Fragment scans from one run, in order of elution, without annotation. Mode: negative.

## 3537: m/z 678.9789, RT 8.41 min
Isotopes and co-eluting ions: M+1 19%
166.9917 (100), 218.9722 (32), 314.9855 (16), 190.2281 (10), 668.1243 (10)

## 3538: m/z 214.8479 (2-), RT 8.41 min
194.9869 (100), 166.9919 (70), 218.9724 (38), 128.9944 (29), 195.0055 (21), 125.8724 (19), 174.9998 (18), 167.0083 (17), 60.6416 (16), 116.9948 (16)

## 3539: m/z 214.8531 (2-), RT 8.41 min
194.9866 (100), 166.9920 (59), 195.0065 (32), 61.0004 (27), 128.9945 (23), 197.1174 (21), 53.0058 (12), 100.1998 (12), 57.0784 (12), 83.2531 (11)

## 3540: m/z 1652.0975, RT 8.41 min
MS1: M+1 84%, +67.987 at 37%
302.1857 (100), 303.2335 (82), 277.2167 (69), 712.9050 (58), 279.2322 (46), 131.9520 (43), 345.6867 (41), 178.9034 (34), 334.4778 (33)

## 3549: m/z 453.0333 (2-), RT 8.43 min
453.0344 (100), 215.1212 (46), 213.0139 (43), 143.0102 (30), 60.9109 (13), 302.2377 (9), 66.5141 (8), 63.2592 (8), 255.1999 (7), 54.0188 (7)

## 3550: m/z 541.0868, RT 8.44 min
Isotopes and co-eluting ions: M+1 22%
497.0954 (100), 213.0139 (67), 60.9932 (13), 60.9350 (7), 197.9723 (7), 164.1359 (7), 192.1900 (6), 137.9731 (5)

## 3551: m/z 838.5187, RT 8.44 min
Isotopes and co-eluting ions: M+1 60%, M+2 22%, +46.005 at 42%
302.1895 (100), 60.9951 (80), 303.2341 (80), 60.9922 (48), 285.6881 (44), 273.0658 (44)

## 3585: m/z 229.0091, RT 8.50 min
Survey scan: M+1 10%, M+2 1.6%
229.0091 (100)

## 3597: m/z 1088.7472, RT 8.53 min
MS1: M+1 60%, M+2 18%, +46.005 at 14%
197.1293 (100), 1088.7458 (70), 155.0815 (55), 186.1242 (47), 703.3262 (42), 855.2609 (42), 144.1026 (40), 284.2370 (37), 605.2922 (35), 143.1188 (34)

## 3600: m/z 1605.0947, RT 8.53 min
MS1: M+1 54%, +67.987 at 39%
279.2329 (100), 277.2173 (27), 280.2366 (21), 302.1900 (14), 764.5195 (10), 278.2198 (6), 765.5228 (5), 571.0110 (4), 712.1133 (4), 724.0531 (4)

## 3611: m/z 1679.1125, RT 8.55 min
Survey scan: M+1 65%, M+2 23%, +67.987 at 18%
279.2325 (100), 303.2327 (66), 277.2189 (43), 217.9847 (19), 280.2366 (17), 217.9600 (16), 304.2389 (14), 327.2329 (11), 757.4694 (10), 197.1957 (10)

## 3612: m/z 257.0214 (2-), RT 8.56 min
257.0245 (100), 213.0141 (94), 216.9897 (26), 217.9618 (21), 228.9885 (11), 236.9961 (9), 209.0044 (8), 213.0371 (8), 58.8585 (7), 59.3862 (7)

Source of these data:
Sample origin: Mus musculus
MS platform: Thermo Q Exactive HF-X Orbitrap
Genotype: wild type
Method: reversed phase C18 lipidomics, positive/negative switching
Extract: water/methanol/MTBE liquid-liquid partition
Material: liver
Strain: C57BL/6J
Sample: experimental factor(s): p53 +/+
Study: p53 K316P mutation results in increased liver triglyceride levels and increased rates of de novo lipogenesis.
